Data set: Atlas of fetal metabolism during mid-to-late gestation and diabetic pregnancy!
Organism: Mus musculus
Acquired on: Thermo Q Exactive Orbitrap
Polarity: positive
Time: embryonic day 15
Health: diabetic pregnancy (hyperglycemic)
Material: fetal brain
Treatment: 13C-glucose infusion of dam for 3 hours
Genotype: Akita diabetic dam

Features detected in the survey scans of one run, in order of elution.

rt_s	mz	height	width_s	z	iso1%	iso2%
14	171.119	7.1e3	41	-	-	-
25	315.148	5.2e3	27	-	-	-
25	299.304	4.1e3	24	-	-	-
28	204.159	4.2e3	58	-	-	-
31	154.990	4.4e4	17	-	-	-
31	257.061	4.6e3	51	-	-	-
31	163.075	4.4e3	51	-	-	-
31	97.991	4.1e3	54	-	-	-
35	262.942	4.2e3	48	-	-	-
35	161.117	4.1e3	24	-	-	-
35	122.006	4.1e3	58	-	-	-
35	240.135	4.0e3	34	-	-	-
38	212.174	3.8e4	24	-	-	-
38	257.099	4.7e3	37	-	-	-
38	211.143	4.5e3	48	-	-	-
38	119.085	4.1e3	54	-	-	-
42	240.122	4.3e3	24	-	-	-
45	212.058	6.0e4	13	-	-	-
45	212.134	1.9e4	48	-	-	-
49	153.050	4.3e3	31	-	-	-
49	177.085	3.9e3	51	-	-	-
49	333.188	3.9e3	37	-	-	-
49	139.086	3.7e3	31	-	-	-
49	486.279	3.6e3	24	-	-	-
52	245.210	3.7e3	38	-	-	-
55	317.153	4.6e3	37	-	-	-
55	227.163	4.6e3	48	-	-	-
55	104.074	4.5e3	51	-	-	-
55	213.064	4.3e3	37	-	-	-
55	166.049	4.2e3	34	-	-	-
55	243.194	3.7e3	27	-	-	-
59	212.177	5.8e4	51	-	-	-
59	212.125	3.2e4	14	-	-	-
59	239.128	4.5e3	27	-	-	-
59	426.162	4.1e3	48	-	-	-
59	140.070	4.0e3	34	-	-	-
59	150.076	3.9e3	48	-	-	-
59	199.096	3.9e3	61	-	-	-
62	207.133	5.1e3	44	-	-	-
62	319.165	4.9e3	27	-	-	-
62	141.065	3.8e3	27	-	-	-
65	212.128	5.5e4	74	-	-	-
65	212.066	1.3e4	24	-	-	-
65	239.148	5.8e3	34	-	-	-
65	234.115	5.4e3	54	-	-	-
65	91.054	4.3e3	30	-	-	-
69	212.013	5.5e4	23	-	-	-
69	118.051	6.3e3	13	-	-	-
69	294.132	4.0e3	41	-	-	-
73	236.080	4.4e3	65	-	-	-
73	254.149	4.0e3	17	-	-	-
76	212.068	5.8e3	34	-	-	-
79	212.062	6.9e4	47	-	-	-
85	126.079	1.1e5	18	-	-	-
88	740.519	2.3e5	24	-	-	-
88	504.453	2.3e5	15	-	-	-
88	89.618	1.9e5	18	-	-	-
88	294.860	1.9e5	12	-	-	-
88	716.520	1.5e5	18	-	-	-
88	72.814	1.5e5	12	-	-	-
88	536.164	1.0e5	18	-	-	-
91	746.566	2.4e5	24	-	-	-
91	199.169	2.4e5	26	-	-	-
91	304.247	2.3e5	33	-	-	-
91	408.367	2.3e5	20	-	-	-
91	83.085	2.3e5	18	-	-	-
91	526.430	2.2e5	24	-	-	-
91	452.393	2.2e5	23	-	-	-
91	744.587	2.1e5	12	-	-	-
91	84.396	2.1e5	21	-	-	-
91	87.063	2.1e5	21	-	-	-
91	391.283	1.8e5	24	-	-	-
91	726.503	1.8e5	27	1	70	-
91	81.618	1.6e5	23	-	-	-
91	583.376	1.6e5	12	-	-	-
91	526.861	1.6e5	12	-	-	-
91	81.281	1.5e5	15	-	-	-
91	86.727	1.4e5	18	-	-	-
91	87.399	1.3e5	15	-	-	-
91	299.441	1.1e5	21	-	-	-
94	78.503	2.4e5	23	-	-	-
94	532.383	2.3e5	20	-	-	-
94	78.279	2.1e5	15	-	-	-
94	718.571	2.0e5	26	-	-	-
94	496.419	1.9e5	20	-	-	-
94	424.362	1.8e5	23	-	-	-
94	89.842	1.8e5	21	-	-	-
94	570.455	1.8e5	20	-	-	-
94	299.257	1.6e5	29	-	-	-
94	271.226	1.6e5	24	-	-	-
94	128.107	1.5e5	24	-	-	-
94	306.299	1.5e5	26	-	-	-
94	299.248	1.5e5	18	-	-	-
94	435.393	1.2e5	12	-	-	-
94	916.558	1.2e5	15	-	-	-
97	341.315	2.4e5	23	-	-	-
97	564.907	2.2e5	18	-	-	-
97	364.341	2.1e5	26	-	-	-
97	212.200	1.8e5	29	-	-	-
97	280.197	1.8e5	18	-	-	-
97	356.278	1.8e5	15	-	-	-
97	125.096	1.7e5	24	-	-	-
97	792.586	1.6e5	30	-	-	-
97	280.293	1.5e5	21	-	-	-
97	614.481	1.4e5	15	-	-	-
97	838.624	1.4e5	15	-	-	-
97	576.409	1.4e5	15	-	-	-
97	280.325	1.3e5	27	-	-	-
97	296.294	1.3e5	23	-	-	-
97	141.136	1.2e5	15	-	-	-
97	224.200	1.2e5	21	-	-	-
97	526.359	1.0e5	18	-	-	-
100	242.174	2.3e5	21	-	-	-
100	135.080	2.1e5	26	-	-	-
100	70.065	2.1e5	24	-	-	-
100	261.220	2.0e5	26	-	-	-
100	401.158	2.0e5	18	-	-	-
100	737.574	1.7e5	30	-	-	-
100	226.216	1.6e5	26	-	-	-
100	70.820	1.6e5	26	-	-	-
100	158.153	1.5e5	21	-	-	-
100	294.205	1.3e5	21	-	-	-
100	171.101	1.3e5	32	-	-	-
100	272.185	1.3e5	21	-	-	-
100	483.487	1.3e5	24	-	-	-
100	507.487	1.3e5	21	-	-	-
100	111.080	1.2e5	21	-	-	-
100	149.132	1.2e5	32	-	-	-
103	307.236	2.4e5	21	-	-	-
103	184.169	2.3e5	32	-	-	-
103	482.322	2.3e5	15	-	-	-
103	454.291	2.0e5	18	-	-	-
103	308.294	1.8e5	24	-	-	-
103	267.122	1.8e5	18	-	-	-
103	428.371	1.7e5	15	-	-	-
103	254.247	1.3e5	30	-	-	-
106	398.325	1.9e5	18	-	-	-
106	107.070	1.7e5	21	-	-	-
106	209.153	1.7e5	18	-	-	-
106	208.190	1.7e5	15	-	-	-
106	172.169	1.7e5	15	-	-	-
106	564.706	1.5e5	18	-	-	-
106	480.307	1.4e5	15	-	-	-
106	251.185	1.4e5	12	-	-	-
106	438.296	1.4e5	18	-	-	-
106	290.210	1.3e5	15	-	-	-
106	135.116	1.3e5	29	-	-	-
106	207.158	1.1e5	30	-	-	-
109	244.190	2.0e5	15	-	-	-
109	200.164	2.0e5	18	-	-	-
109	272.257	1.8e5	18	-	-	-
109	370.294	1.7e5	15	-	-	-
109	257.222	1.7e5	12	-	-	-
109	326.231	1.6e5	24	-	-	-
109	325.247	1.6e5	18	-	-	-
109	225.148	1.6e5	18	-	-	-
109	424.340	1.4e5	15	-	-	-
109	266.205	1.3e5	12	-	-	-
109	211.096	1.2e5	21	-	-	-
109	196.169	1.1e5	27	-	-	-
109	400.243	1.0e5	326	-	-	-
112	224.163	2.0e5	15	-	-	-
112	282.208	1.9e5	21	-	-	-
112	416.335	1.7e5	12	-	-	-
112	301.284	1.3e5	12	-	-	-
112	352.245	1.0e5	12	-	-	-
112	180.101	9.9e4	18	-	-	-
114	182.138	2.4e5	9	-	-	-
114	221.169	1.8e5	15	-	-	-
114	292.211	1.6e5	15	-	-	-
114	173.117	7.3e4	18	-	-	-
117	198.148	2.1e5	18	-	-	-
117	290.195	1.7e5	12	-	-	-
117	239.174	1.7e5	9	-	-	-
117	228.159	1.5e5	27	-	-	-
117	213.159	1.1e5	9	-	-	-
117	176.127	9.4e4	12	-	-	-
120	229.154	2.4e5	22	-	-	-
120	244.153	2.3e5	12	-	-	-
120	139.111	2.3e5	9	-	-	-
120	137.080	2.2e5	34	-	-	-
120	304.222	2.0e5	9	-	-	-
120	288.216	2.0e5	9	-	-	-
120	218.138	1.6e5	9	-	-	-
120	217.106	1.2e5	15	-	-	-
120	121.101	1.2e5	33	-	-	-
120	220.153	1.0e5	12	-	-	-
120	186.112	1.0e5	12	-	-	-
120	240.142	9.9e4	19	-	-	-
120	172.096	8.5e4	92	-	-	-
120	257.148	6.7e4	159	-	-	-
123	383.325	1.1e5	42	-	-	-
123	341.326	8.7e4	36	-	-	-
127	194.117	1.3e5	241	-	-	-
127	262.191	6.7e4	22	-	-	-
127	112.087	6.4e4	89	-	-	-
127	330.169	4.1e4	48	-	-	-
127	518.338	3.8e4	19	-	-	-
130	130.086	1.4e5	35	-	-	-
130	462.296	1.3e5	13	-	-	-
130	125.071	9.4e4	37	-	-	-
130	197.093	8.9e4	22	-	-	-
130	187.126	8.4e4	306	-	-	-
130	189.131	7.6e4	51	-	-	-
130	101.071	4.6e4	32	-	-	-
133	173.128	2.0e5	29	-	-	-
133	192.132	1.7e5	25	-	-	-
133	304.211	9.2e4	51	-	-	-
133	156.101	7.9e4	74	-	-	-
133	212.083	6.6e4	13	-	-	-
133	206.084	6.0e4	41	-	-	-
133	134.081	5.2e4	29	-	-	-
136	100.076	9.3e4	35	-	-	-
136	258.169	3.5e4	41	-	-	-
139	282.407	1.2e5	29	-	-	-
139	234.133	1.1e5	67	-	-	-
139	136.061	9.5e4	41	-	-	-
139	579.367	6.5e4	22	-	-	-
139	132.102	5.0e4	32	-	-	-
139	209.068	4.9e4	80	-	-	-
139	445.163	4.9e4	67	-	-	-
139	277.118	3.8e4	25	-	-	-
139	150.076	3.2e4	16	-	-	-
139	189.148	2.8e4	42	-	-	-
139	205.064	2.7e4	38	-	-	-
142	174.021	1.5e5	48	-	-	-
142	86.060	9.9e4	54	-	-	-
142	509.183	8.7e4	38	-	-	-
142	212.062	7.5e4	32	-	-	-
142	380.085	6.2e4	54	-	-	-
142	155.081	4.0e4	48	-	-	-
142	214.154	2.7e4	38	-	-	-
142	280.316	2.5e4	16	-	-	-
142	224.185	2.4e4	150	-	-	-
142	201.112	2.3e4	51	-	-	-
142	205.126	2.0e4	45	-	-	-
145	247.172	5.7e4	48	-	-	-
145	243.097	5.1e4	35	-	-	-
145	282.324	4.4e4	25	-	-	-
145	190.049	3.4e4	121	-	-	-
145	223.117	2.7e4	25	-	-	-
149	160.096	1.4e5	64	-	-	-
149	127.050	6.7e4	35	-	-	-
149	150.058	6.1e4	38	-	-	-
149	476.166	5.0e4	29	-	-	-
149	207.123	3.5e4	134	-	-	-
149	194.075	2.3e4	22	-	-	-
149	187.096	1.7e4	22	-	-	-
152	123.019	9.3e4	26	-	-	-
152	404.326	8.7e4	16	-	-	-
152	159.112	6.0e4	143	-	-	-
152	161.092	5.7e4	42	-	-	-
152	170.092	4.8e4	45	-	-	-
152	176.037	4.8e4	51	-	-	-
152	136.039	3.3e4	26	-	-	-
155	154.049	9.1e4	32	-	-	-
155	212.130	8.2e4	35	-	-	-
155	124.052	6.9e4	26	-	-	-
155	102.055	4.7e4	32	-	-	-
155	175.047	4.6e4	26	-	-	-
158	262.023	9.5e4	45	-	-	-
158	177.065	3.4e4	26	-	-	-
158	203.183	3.0e4	45	-	-	-
158	123.047	1.8e4	22	-	-	-
158	434.333	1.7e4	96	-	-	-
158	269.148	1.7e4	29	-	-	-
158	186.123	1.6e4	105	-	-	-
158	210.110	1.5e4	26	-	-	-
158	291.190	1.4e4	22	-	-	-
162	123.020	5.5e4	19	-	-	-
162	123.051	4.8e4	26	-	-	-
162	123.065	1.9e4	16	-	-	-
162	219.079	1.8e4	51	-	-	-
162	148.033	1.4e4	35	-	-	-
162	104.059	1.3e4	35	-	-	-
162	227.211	1.1e4	19	-	-	-
165	123.051	3.6e4	19	-	-	-
165	128.953	2.9e4	70	-	-	-
165	153.045	2.3e4	22	-	-	-
165	153.015	2.0e4	29	-	-	-
165	212.032	2.0e4	42	-	-	-
165	146.072	1.9e4	61	-	-	-
165	286.023	1.6e4	39	-	-	-
165	167.073	1.3e4	22	-	-	-
165	153.116	1.1e4	13	-	-	-
168	123.040	1.1e5	32	-	-	-
168	147.076	5.9e4	35	-	-	-
168	204.032	3.2e4	39	-	-	-
168	244.996	2.1e4	39	-	-	-
168	266.138	1.9e4	48	-	-	-
168	193.108	1.2e4	13	-	-	-
171	146.027	2.4e5	48	1	8	10
171	212.060	1.0e5	35	-	-	-
171	304.299	3.2e4	39	-	-	-
171	461.179	1.9e4	26	-	-	-
171	196.016	1.7e4	42	-	-	-
171	251.054	1.5e4	42	-	-	-
171	325.142	1.3e4	29	-	-	-
171	171.088	1.1e4	26	-	-	-
174	189.123	3.8e4	71	-	-	-
178	212.127	1.0e5	42	-	-	-
178	212.174	5.7e4	45	-	-	-
178	232.190	4.0e4	32	-	-	-
178	219.133	3.8e4	45	-	-	-
178	232.058	2.9e4	29	-	-	-
178	279.133	2.4e4	48	-	-	-
178	115.050	2.2e4	26	-	-	-
178	232.245	2.2e4	23	-	-	-
178	148.096	1.7e4	64	-	-	-
178	269.160	1.5e4	39	-	-	-
178	118.123	1.4e4	32	-	-	-
178	271.073	1.3e4	26	-	-	-
181	309.325	1.3e5	51	1	24	-
181	286.102	1.2e5	35	-	-	-
181	212.013	9.9e4	80	-	-	-
181	148.133	4.7e4	42	-	-	-
181	142.086	4.4e4	147	-	-	-
181	154.060	4.0e4	39	-	-	-
181	232.061	4.0e4	39	-	-	-
181	232.114	3.6e4	35	-	-	-
181	462.150	3.6e4	29	-	-	-
181	254.101	3.2e4	45	-	-	-
181	164.037	3.0e4	35	-	-	-
181	232.166	2.9e4	39	-	-	-
181	305.084	2.5e4	35	-	-	-
181	308.084	1.7e4	23	-	-	-
181	232.195	1.6e4	29	-	-	-
181	251.063	1.5e4	26	-	-	-
181	85.028	1.5e4	55	-	-	-
181	109.032	1.5e4	19	-	-	-
181	232.169	1.5e4	19	-	-	-
181	145.097	1.4e4	29	-	-	-
181	117.055	1.4e4	32	-	-	-
181	396.914	1.4e4	55	-	-	-
181	122.081	1.2e4	54	-	-	-
181	221.015	1.1e4	32	-	-	-
181	370.232	1.1e4	48	-	-	-
184	206.080	1.1e5	35	-	-	-
184	150.054	6.9e4	35	-	-	-
184	220.201	4.4e4	19	-	-	-
184	168.101	3.5e4	42	-	-	-
184	229.081	3.3e4	35	-	-	-
184	170.081	3.2e4	45	-	-	-
184	219.018	3.1e4	42	-	-	-
184	188.091	3.0e4	143	-	-	-
184	260.160	2.1e4	51	-	-	-
187	151.061	1.3e5	42	-	-	-
187	240.101	1.1e5	39	1	20	-
187	236.167	8.0e4	48	-	-	-
187	178.053	7.0e4	55	-	-	-
187	169.060	6.1e4	45	-	-	-
187	165.086	5.7e4	48	-	-	-
187	206.047	3.6e4	96	-	-	-
187	224.091	3.5e4	45	-	-	-
187	377.144	2.8e4	42	-	-	-
187	232.163	2.6e4	32	-	-	-
187	434.037	2.2e4	80	-	-	-
187	454.189	2.0e4	38	-	-	-
187	164.091	1.9e4	39	-	-	-
187	180.087	1.7e4	51	-	-	-
187	227.102	1.6e4	77	-	-	-
187	273.045	1.6e4	23	-	-	-
187	416.026	1.5e4	83	-	-	-
187	147.101	1.5e4	112	-	-	-
187	160.060	1.4e4	45	-	-	-
187	113.071	1.4e4	45	-	-	-
187	386.165	1.3e4	16	-	-	-
187	264.158	1.2e4	51	-	-	-
187	237.123	1.2e4	61	-	-	-
190	283.103	2.0e5	39	1	12	-
190	223.107	2.6e4	35	-	-	-
190	143.081	2.4e4	143	-	-	-
190	230.084	1.3e4	29	-	-	-
190	159.076	1.3e4	70	-	-	-
194	312.129	1.1e5	42	1	12	-
194	264.081	3.8e4	42	-	-	-
194	225.090	1.7e4	42	-	-	-
194	261.028	1.6e4	38	-	-	-
194	225.122	1.4e4	41	-	-	-
194	243.136	1.4e4	68	-	-	-
194	242.086	1.4e4	19	-	-	-
194	143.154	1.3e4	32	-	-	-
194	242.059	1.1e4	32	-	-	-
197	220.108	1.4e5	51	-	-	-
197	220.031	1.3e5	32	1	8	-
197	453.186	9.1e4	45	-	-	-
197	217.118	5.4e4	61	-	-	-
197	277.183	2.4e4	76	-	-	-
197	322.909	1.1e4	35	-	-	-
200	258.073	1.7e5	42	1	10	-
200	150.112	9.5e4	48	-	-	-
200	281.294	9.2e4	51	1	23	-
200	113.035	5.5e4	42	-	-	-
200	261.120	4.7e4	172	-	-	-
200	390.222	3.5e4	61	-	-	-
200	257.112	3.1e4	42	-	-	-
200	346.072	3.0e4	48	-	-	-
200	480.229	2.5e4	32	-	-	-
200	332.184	2.1e4	128	-	-	-
200	405.198	1.8e4	68	-	-	-
